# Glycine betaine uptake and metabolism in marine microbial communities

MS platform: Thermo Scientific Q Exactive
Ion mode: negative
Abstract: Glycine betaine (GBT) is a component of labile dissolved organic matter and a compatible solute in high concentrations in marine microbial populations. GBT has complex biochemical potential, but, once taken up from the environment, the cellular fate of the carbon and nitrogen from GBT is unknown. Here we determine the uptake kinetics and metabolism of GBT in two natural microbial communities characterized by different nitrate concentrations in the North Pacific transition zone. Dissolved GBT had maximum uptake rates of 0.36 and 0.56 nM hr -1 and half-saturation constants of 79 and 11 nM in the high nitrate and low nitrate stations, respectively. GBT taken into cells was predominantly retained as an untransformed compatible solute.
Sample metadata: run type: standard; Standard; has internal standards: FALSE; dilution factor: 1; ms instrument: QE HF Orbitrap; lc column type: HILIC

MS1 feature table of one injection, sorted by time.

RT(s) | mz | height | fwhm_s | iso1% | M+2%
719 | 136.051 | 2.9e5 | 15 | - | -
719 | 190.073 | 1.2e5 | 8 | - | -
719 | 177.078 | 1.2e5 | 8 | - | -
720 | 150.066 | 2.3e5 | 14 | - | -
720 | 111.019 | 1.6e5 | 8 | - | -
720 | 61.043 | 1.2e5 | 9 | - | -
721 | 63.999 | 1.5e5 | 12 | - | -
721 | 100.003 | 1.0e5 | 11 | - | -
722 | 60.967 | 3.2e5 | 11 | - | -
722 | 100.984 | 3.0e5 | 229 | - | -
722 | 72.008 | 1.3e5 | 15 | - | -
722 | 129.018 | 1.1e5 | 9 | - | -
723 | 147.029 | 4.6e5 | 18 | - | -
723 | 73.028 | 3.9e5 | 21 | - | -
723 | 145.013 | 2.2e5 | 9 | - | -
723 | 101.023 | 1.3e5 | 11 | - | -
724 | 60.983 | 7.3e5 | 4 | - | -
725 | 111.055 | 1.3e5 | 5 | - | -
726 | 60.869 | 6.5e5 | 16 | - | -
726 | 181.014 | 1.4e5 | 12 | - | -
726 | 560.876 | 1.3e5 | 13 | - | -
727 | 116.933 | 1.0e5 | 17 | - | -
728 | 213.073 | 1.7e5 | 10 | - | -
728 | 99.019 | 1.6e5 | 8 | - | -
728 | 322.919 | 9.2e4 | 8 | - | -
729 | 304.921 | 9.6e4 | 8 | - | -
730 | 162.959 | 1.8e5 | 9 | - | -
731 | 61.003 | 2.5e5 | 24 | - | -
732 | 60.869 | 7.3e5 | 11 | - | -
732 | 227.851 | 1.8e5 | 45 | - | -
732 | 80.916 | 1.3e5 | 20 | - | -
733 | 135.944 | 1.8e5 | 22 | - | -
733 | 60.977 | 1.3e5 | 10 | - | -
734 | 61.027 | 3.1e5 | 23 | - | -
735 | 105.935 | 1.2e5 | 6 | - | -
736 | 61.016 | 9.0e5 | 4 | - | -
736 | 91.021 | 2.8e5 | 22 | - | -
736 | 61.027 | 2.5e5 | 20 | - | -
736 | 114.935 | 2.0e5 | 8 | - | -
736 | 560.876 | 1.2e5 | 22 | - | -
737 | 162.066 | 2.3e5 | 15 | - | -
737 | 130.040 | 2.1e5 | 19 | - | -
737 | 186.078 | 1.8e5 | 7 | - | -
737 | 193.071 | 1.7e5 | 9 | - | -
737 | 171.006 | 1.5e5 | 17 | - | -
737 | 101.023 | 1.4e5 | 8 | - | -
737 | 99.019 | 1.4e5 | 4 | - | -
738 | 115.039 | 2.0e5 | 22 | - | -
738 | 98.966 | 1.4e5 | 37 | - | -
738 | 222.915 | 1.3e5 | 11 | - | -
739 | 123.055 | 2.5e5 | 12 | - | -
739 | 171.138 | 1.5e5 | 110 | - | -
741 | 124.051 | 1.2e5 | 11 | - | -
741 | 138.066 | 1.1e5 | 10 | - | -
742 | 75.993 | 2.2e5 | 170 | - | -
743 | 121.028 | 6.2e5 | 14 | - | -
744 | 60.869 | 6.4e5 | 12 | - | -
744 | 180.957 | 3.4e5 | 85 | - | -
744 | 114.935 | 2.3e5 | 10 | - | -
746 | 148.961 | 1.8e5 | 66 | - | -
747 | 312.902 | 1.3e5 | 18 | - | -
747 | 134.981 | 1.1e5 | 28 | - | -
747 | 199.170 | 8.4e4 | 10 | - | -
748 | 68.013 | 8.7e5 | 8 | - | -
748 | 122.034 | 6.5e5 | 7 | - | -
748 | 134.035 | 6.4e5 | 8 | - | -
748 | 92.024 | 6.2e5 | 5 | - | -
748 | 148.051 | 6.2e5 | 9 | - | -
748 | 82.029 | 5.4e5 | 5 | - | -
748 | 120.056 | 5.4e5 | 7 | - | -
748 | 133.051 | 4.8e5 | 10 | - | -
748 | 171.067 | 4.8e5 | 13 | - | -
748 | 121.051 | 4.5e5 | 19 | - | -
748 | 81.045 | 4.3e5 | 8 | - | -
748 | 86.024 | 4.2e5 | 9 | - | -
748 | 107.024 | 4.2e5 | 8 | - | -
748 | 95.024 | 4.0e5 | 9 | - | -
748 | 105.045 | 3.9e5 | 17 | - | -
748 | 111.055 | 3.5e5 | 8 | - | -
748 | 99.019 | 3.2e5 | 4 | - | -
748 | 147.067 | 2.8e5 | 9 | - | -
748 | 85.028 | 1.0e5 | 13 | - | -
748 | 103.998 | 8.4e4 | 12 | - | -
749 | 103.003 | 4.4e5 | 18 | - | -
749 | 194.905 | 1.5e5 | 11 | - | -
749 | 141.001 | 1.0e5 | 11 | - | -
750 | 214.080 | 2.3e5 | 16 | - | -
751 | 115.003 | 1.3e5 | 34 | - | -
753 | 72.008 | 1.6e5 | 24 | - | -
753 | 102.055 | 1.0e5 | 11 | - | -
754 | 61.009 | 1.9e5 | 16 | - | -
755 | 101.023 | 1.1e5 | 18 | - | -
756 | 189.077 | 1.6e5 | 10 | - | -
756 | 60.869 | 7.5e5 | 6 | - | -
756 | 61.027 | 3.2e5 | 34 | - | -
757 | 61.002 | 6.3e5 | 6 | - | -
757 | 198.078 | 1.4e5 | 6 | - | -
758 | 60.957 | 2.9e5 | 13 | - | -
758 | 80.011 | 2.0e5 | 63 | - | -
759 | 87.019 | 1.8e5 | 57 | - | -
759 | 256.236 | 7.9e4 | 6 | - | -
760 | 162.067 | 1.9e5 | 11 | - | -
760 | 90.009 | 1.8e5 | 9 | - | -
761 | 60.967 | 4.1e5 | 6 | - | -
761 | 116.933 | 1.3e5 | 28 | - | -
762 | 60.978 | 1.4e5 | 9 | - | -
763 | 237.124 | 1.3e5 | 13 | - | -
764 | 76.990 | 2.8e5 | 31 | - | -
764 | 228.932 | 9.1e4 | 13 | - | -
765 | 238.949 | 2.3e5 | 69 | - | -
766 | 60.869 | 7.1e5 | 22 | - | -
766 | 560.877 | 1.4e5 | 17 | - | -
766 | 103.998 | 1.1e5 | 16 | - | -
766 | 293.176 | 9.3e4 | 13 | - | -
767 | 156.942 | 1.9e5 | 49 | - | -
767 | 222.915 | 1.2e5 | 18 | - | -
768 | 162.959 | 1.5e5 | 44 | - | -
768 | 122.967 | 1.3e5 | 9 | - | -
768 | 188.954 | 1.2e5 | 9 | - | -
768 | 135.944 | 1.2e5 | 20 | - | -
768 | 72.992 | 1.0e5 | 11 | - | -
769 | 172.976 | 2.0e5 | 55 | - | -
769 | 63.999 | 1.5e5 | 7 | - | -
770 | 91.029 | 8.5e5 | 5 | - | -
770 | 105.045 | 5.1e5 | 5 | - | -
770 | 130.040 | 4.8e5 | 6 | - | -
770 | 118.040 | 4.5e5 | 6 | - | -
770 | 120.056 | 4.1e5 | 11 | - | -
770 | 159.067 | 2.9e5 | 12 | - | -
770 | 150.066 | 2.7e5 | 18 | - | -
770 | 107.024 | 2.2e5 | 15 | - | -
770 | 147.067 | 1.7e5 | 13 | - | -
770 | 189.077 | 1.7e5 | 15 | - | -
770 | 124.051 | 1.6e5 | 14 | - | -
770 | 177.077 | 1.4e5 | 13 | - | -
770 | 98.966 | 1.2e5 | 13 | - | -
770 | 137.035 | 1.1e5 | 8 | - | -
772 | 198.956 | 1.1e5 | 13 | - | -
772 | 111.019 | 1.0e5 | 10 | - | -
773 | 115.039 | 1.2e5 | 14 | - | -
774 | 227.850 | 1.9e5 | 16 | - | -
775 | 60.957 | 3.2e5 | 13 | - | -
775 | 246.930 | 2.1e5 | 25 | - | -
778 | 415.146 | 1.3e5 | 6 | - | -
779 | 89.023 | 1.0e5 | 32 | - | -
781 | 61.016 | 9.2e5 | 13 | - | -
781 | 90.970 | 9.1e5 | 175 | - | -
781 | 227.854 | 2.3e5 | 53 | - | -
781 | 135.944 | 1.4e5 | 16 | - | -
781 | 122.035 | 1.3e5 | 8 | - | -
783 | 61.027 | 3.2e5 | 46 | - | -
784 | 237.124 | 1.3e5 | 21 | - | -
785 | 61.005 | 2.8e5 | 20 | - | -
786 | 60.947 | 4.1e5 | 65 | - | -
786 | 115.039 | 1.5e5 | 38 | - | -
787 | 133.984 | 1.0e5 | 7 | - | -
788 | 140.965 | 3.5e5 | 32 | - | -
788 | 96.976 | 1.0e5 | 8 | - | -
789 | 280.906 | 1.7e5 | 32 | - | -
789 | 117.018 | 1.3e5 | 20 | - | -
790 | 61.037 | 2.1e5 | 24 | - | -
791 | 227.854 | 2.1e5 | 7 | - | -
791 | 256.911 | 1.2e5 | 6 | - | -
791 | 85.028 | 9.3e4 | 16 | - | -
791 | 222.915 | 8.7e4 | 7 | - | -
792 | 129.091 | 1.2e5 | 28 | - | -
793 | 68.013 | 3.0e5 | 10 | - | -
793 | 138.066 | 2.0e5 | 6 | - | -
793 | 157.011 | 1.1e5 | 8 | - | -
793 | 96.008 | 9.9e4 | 9 | - | -
794 | 145.051 | 8.4e5 | 9 | - | -
794 | 131.035 | 7.3e5 | 7 | - | -
794 | 120.056 | 6.3e5 | 6 | - | -
794 | 121.051 | 6.3e5 | 4 | - | -
794 | 148.051 | 5.7e5 | 4 | - | -
794 | 136.051 | 4.8e5 | 8 | - | -
794 | 92.024 | 4.0e5 | 10 | - | -
794 | 132.983 | 3.0e5 | 89 | - | -
794 | 93.008 | 2.5e5 | 18 | - | -
794 | 110.035 | 2.2e5 | 9 | - | -
795 | 100.039 | 1.2e5 | 14 | - | -
797 | 60.957 | 3.7e5 | 7 | - | -
799 | 163.062 | 8.1e5 | 7 | - | -
799 | 120.056 | 8.0e5 | 4 | - | -
799 | 121.051 | 7.9e5 | 5 | - | -
799 | 131.035 | 7.6e5 | 5 | - | -
799 | 171.067 | 7.4e5 | 5 | - | -
799 | 136.051 | 7.3e5 | 5 | - | -
799 | 130.040 | 6.9e5 | 11 | - | -
799 | 122.035 | 6.6e5 | 7 | - | -
799 | 157.051 | 6.6e5 | 5 | - | -
799 | 134.035 | 6.3e5 | 4 | - | -
799 | 150.066 | 5.9e5 | 5 | - | -
799 | 175.062 | 5.2e5 | 11 | - | -
799 | 107.024 | 5.0e5 | 8 | - | -
799 | 186.078 | 4.7e5 | 4 | - | -
799 | 147.067 | 4.7e5 | 7 | - | -
799 | 177.077 | 4.1e5 | 7 | - | -
799 | 124.051 | 4.1e5 | 7 | - | -
799 | 173.082 | 3.0e5 | 4 | - | -
799 | 125.035 | 2.2e5 | 7 | - | -
800 | 61.036 | 3.5e5 | 20 | - | -
803 | 213.073 | 1.6e5 | 10 | - | -
803 | 105.935 | 1.2e5 | 18 | - | -
804 | 63.999 | 1.5e5 | 9 | - | -
807 | 242.904 | 1.4e5 | 10 | - | -
808 | 112.998 | 1.5e5 | 31 | - | -
808 | 158.934 | 1.1e5 | 10 | - | -
809 | 60.980 | 1.9e5 | 6 | - | -
809 | 60.870 | 4.1e5 | 7 | - | -
810 | 205.159 | 1.7e5 | 48 | - | -
811 | 210.059 | 1.9e5 | 33 | - | -
811 | 171.138 | 1.1e5 | 9 | - | -
812 | 136.051 | 8.9e5 | 4 | - | -
812 | 134.035 | 8.4e5 | 4 | - | -
812 | 131.035 | 8.2e5 | 5 | - | -
812 | 122.035 | 8.2e5 | 9 | - | -
812 | 66.009 | 8.1e5 | 7 | - | -
812 | 163.062 | 7.2e5 | 10 | - | -
812 | 150.066 | 6.9e5 | 7 | - | -
812 | 121.051 | 6.5e5 | 4 | - | -
812 | 82.040 | 6.1e5 | 6 | - | -
812 | 105.045 | 6.1e5 | 6 | - | -
812 | 124.051 | 5.8e5 | 4 | - | -
812 | 118.040 | 5.6e5 | 6 | - | -
812 | 159.067 | 5.5e5 | 4 | - | -
812 | 130.040 | 5.4e5 | 5 | - | -
812 | 133.051 | 5.1e5 | 3 | - | -
812 | 123.055 | 5.1e5 | 5 | - | -
812 | 175.062 | 4.9e5 | 3 | - | -
812 | 81.045 | 4.6e5 | 15 | - | -
812 | 65.997 | 4.5e5 | 7 | - | -
812 | 76.003 | 4.2e5 | 4 | - | -
812 | 108.019 | 4.2e5 | 7 | - | -
812 | 149.046 | 4.1e5 | 3 | - | -
812 | 98.024 | 3.9e5 | 7 | - | -
812 | 95.024 | 3.8e5 | 10 | - | -
812 | 86.024 | 3.7e5 | 14 | - | -
812 | 110.035 | 3.7e5 | 9 | - | -
812 | 97.040 | 3.7e5 | 6 | - | -
812 | 189.078 | 3.6e5 | 3 | - | -
812 | 93.008 | 3.6e5 | 3 | - | -
812 | 111.055 | 3.4e5 | 7 | - | -
812 | 138.066 | 3.3e5 | 4 | - | -
812 | 162.066 | 3.1e5 | 3 | - | -
812 | 99.019 | 3.0e5 | 4 | - | -
812 | 111.019 | 2.7e5 | 4 | - | -
812 | 121.040 | 2.6e5 | 4 | - | -
812 | 176.932 | 2.4e5 | 18 | - | -
812 | 76.987 | 2.4e5 | 7 | - | -
812 | 135.055 | 2.3e5 | 7 | - | -
812 | 137.035 | 2.3e5 | 4 | - | -
812 | 72.008 | 1.9e5 | 38 | - | -
813 | 74.023 | 2.2e5 | 43 | - | -
813 | 87.008 | 2.2e5 | 39 | - | -
813 | 149.008 | 1.8e5 | 4 | - | -
813 | 133.013 | 1.4e5 | 13 | - | -
814 | 87.019 | 2.0e5 | 18 | - | -
815 | 336.860 | 1.2e5 | 7 | - | -
815 | 129.091 | 1.1e5 | 8 | - | -
817 | 121.051 | 8.8e5 | 4 | - | -
817 | 92.024 | 8.5e5 | 3 | - | -
817 | 159.067 | 7.6e5 | 6 | - | -
817 | 186.078 | 6.5e5 | 7 | - | -
817 | 144.056 | 6.3e5 | 7 | - | -
817 | 119.024 | 4.5e5 | 7 | - | -
817 | 172.062 | 3.6e5 | 8 | - | -
817 | 60.979 | 3.0e5 | 25 | - | -
818 | 137.940 | 2.7e5 | 22 | - | -
820 | 227.853 | 4.1e5 | 16 | - | -
820 | 101.060 | 3.2e5 | 20 | - | -
820 | 236.884 | 2.4e5 | 23 | - | -
820 | 138.937 | 2.2e5 | 7 | - | -
821 | 96.714 | 7.4e5 | 6 | - | -
821 | 95.951 | 3.0e5 | 19 | - | -
821 | 138.019 | 2.1e5 | 10 | - | -
822 | 218.905 | 3.8e5 | 18 | - | -
822 | 100.959 | 2.9e5 | 11 | - | -
822 | 198.918 | 2.7e5 | 13 | - | -
823 | 330.842 | 9.1e5 | 12 | - | -
823 | 314.877 | 7.0e5 | 12 | - | -
823 | 505.856 | 2.8e5 | 5 | - | -
824 | 174.937 | 7.8e5 | 19 | - | -
824 | 412.832 | 2.8e5 | 13 | - | -
824 | 112.984 | 2.6e5 | 21 | - | -
824 | 314.144 | 1.6e5 | 7 | - | -
824 | 96.983 | 2.4e5 | 7 | - | -
825 | 232.874 | 3.9e5 | 23 | - | -
825 | 81.952 | 3.4e5 | 16 | - | -
825 | 88.003 | 3.1e5 | 30 | - | -
825 | 198.927 | 2.6e5 | 10 | - | -
825 | 301.671 | 1.6e5 | 7 | - | -
827 | 97.205 | 6.6e5 | 15 | - | -
828 | 118.040 | 3.0e5 | 14 | - | -
828 | 101.060 | 2.6e5 | 12 | - | -
828 | 215.074 | 2.2e5 | 39 | - | -
829 | 138.937 | 2.2e5 | 16 | - | -
830 | 217.897 | 1.9e5 | 8 | - | -
830 | 249.970 | 1.8e5 | 113 | - | -
831 | 152.917 | 5.4e5 | 24 | - | -
832 | 218.894 | 3.0e5 | 19 | - | -
833 | 96.977 | 3.4e5 | 7 | - | -
834 | 60.980 | 3.3e5 | 8 | - | -
834 | 114.935 | 1.9e5 | 21 | - | -
835 | 60.870 | 6.5e5 | 7 | - | -
835 | 60.978 | 2.2e5 | 14 | - | -
838 | 171.067 | 2.7e5 | 10 | - | -
838 | 434.814 | 1.5e5 | 10 | - | -
838 | 129.091 | 1.4e5 | 45 | - | -
839 | 336.859 | 1.7e5 | 5 | - | -
840 | 196.885 | 1.8e5 | 13 | - | -
841 | 114.019 | 1.9e5 | 30 | - | -
841 | 98.966 | 1.1e5 | 6 | - | -
841 | 171.138 | 9.9e4 | 9 | - | -
842 | 149.008 | 1.7e5 | 7 | - | -
842 | 138.019 | 1.4e5 | 37 | - | -
843 | 60.869 | 6.8e5 | 8 | - | -
844 | 61.043 | 1.3e5 | 7 | - | -
845 | 158.934 | 1.1e5 | 8 | - | -
846 | 68.013 | 3.3e5 | 22 | - | -
846 | 60.979 | 2.2e5 | 8 | - | -
847 | 128.967 | 9.8e4 | 12 | - | -
848 | 61.036 | 3.6e5 | 54 | - | -
848 | 76.969 | 1.9e5 | 48 | - | -
849 | 136.051 | 3.7e5 | 7 | - | -
849 | 148.051 | 3.7e5 | 17 | - | -
849 | 159.067 | 3.3e5 | 5 | - | -
849 | 186.078 | 3.2e5 | 6 | - | -
849 | 150.066 | 3.0e5 | 6 | - | -
849 | 61.027 | 3.0e5 | 6 | - | -
849 | 110.035 | 2.5e5 | 14 | - | -
849 | 138.066 | 2.0e5 | 19 | - | -
849 | 92.049 | 2.0e5 | 27 | - | -
849 | 115.039 | 1.7e5 | 55 | - | -
849 | 176.932 | 1.5e5 | 17 | - | -
849 | 101.023 | 1.3e5 | 16 | - | -
849 | 111.019 | 1.1e5 | 11 | - | -
849 | 237.124 | 1.0e5 | 11 | - | -
850 | 112.998 | 1.7e5 | 120 | - | -
851 | 60.869 | 5.5e5 | 8 | - | -
851 | 60.978 | 2.8e5 | 5 | - | -
851 | 100.039 | 1.0e5 | 11 | - | -
852 | 61.005 | 2.6e5 | 26 | - | -
853 | 61.027 | 3.0e5 | 33 | - | -
854 | 107.024 | 1.9e5 | 19 | - | -
854 | 190.073 | 1.2e5 | 8 | - | -
854 | 108.019 | 1.1e5 | 12 | - | -
855 | 123.539 | 7.3e4 | 8 | - | -
856 | 171.067 | 3.2e5 | 9 | - | -
856 | 157.051 | 3.1e5 | 11 | - | -
856 | 133.051 | 2.3e5 | 13 | - | -
856 | 147.067 | 1.9e5 | 8 | - | -
856 | 99.019 | 1.9e5 | 31 | - | -
856 | 189.040 | 1.6e5 | 9 | - | -
856 | 149.046 | 1.6e5 | 14 | - | -
856 | 177.077 | 1.4e5 | 10 | - | -
856 | 137.035 | 1.3e5 | 11 | - | -
856 | 100.003 | 1.2e5 | 16 | - | -
856 | 202.073 | 1.2e5 | 8 | - | -
856 | 214.077 | 9.6e4 | 9 | - | -
857 | 118.040 | 4.6e5 | 6 | - | -
857 | 131.035 | 4.6e5 | 13 | - | -
857 | 130.040 | 4.0e5 | 7 | - | -
857 | 122.035 | 3.8e5 | 7 | - | -
857 | 105.045 | 3.5e5 | 20 | - | -
857 | 175.062 | 3.4e5 | 6 | - | -
857 | 150.066 | 3.2e5 | 9 | - | -
857 | 198.078 | 1.5e5 | 12 | - | -
857 | 189.078 | 1.5e5 | 21 | - | -
857 | 173.046 | 1.5e5 | 9 | - | -
857 | 93.008 | 1.1e5 | 12 | - | -
858 | 214.080 | 2.0e5 | 14 | - | -
858 | 166.054 | 1.7e5 | 82 | - | -
858 | 121.040 | 1.4e5 | 19 | - | -
859 | 87.019 | 1.7e5 | 50 | - | -
860 | 60.869 | 5.2e5 | 8 | - | -
860 | 105.935 | 1.2e5 | 12 | - | -
861 | 125.035 | 1.9e5 | 7 | - | -
862 | 61.004 | 2.7e5 | 14 | - | -
863 | 73.028 | 3.0e5 | 34 | - | -
863 | 227.854 | 1.4e5 | 15 | - | -
863 | 80.916 | 8.2e4 | 7 | - | -
864 | 175.024 | 1.2e5 | 10 | - | -
864 | 110.035 | 1.1e5 | 8 | - | -
865 | 339.904 | 2.6e5 | 27 | - | -
865 | 171.138 | 1.2e5 | 23 | - | -
866 | 116.933 | 1.1e5 | 8 | - | -
867 | 162.067 | 1.5e5 | 6 | - | -
867 | 280.906 | 9.3e4 | 7 | - | -
867 | 98.955 | 8.8e4 | 7 | - | -
868 | 61.009 | 1.5e5 | 8 | - | -
868 | 227.854 | 1.5e5 | 7 | - | -
868 | 240.871 | 1.4e5 | 17 | - | -
868 | 194.905 | 1.0e5 | 18 | - | -
871 | 238.870 | 1.1e5 | 10 | - | -
872 | 61.003 | 3.6e5 | 13 | - | -
873 | 164.082 | 9.0e4 | 6 | - | -
874 | 213.073 | 1.6e5 | 9 | - | -
875 | 60.869 | 6.4e5 | 8 | - | -
875 | 92.024 | 5.2e5 | 8 | - | -
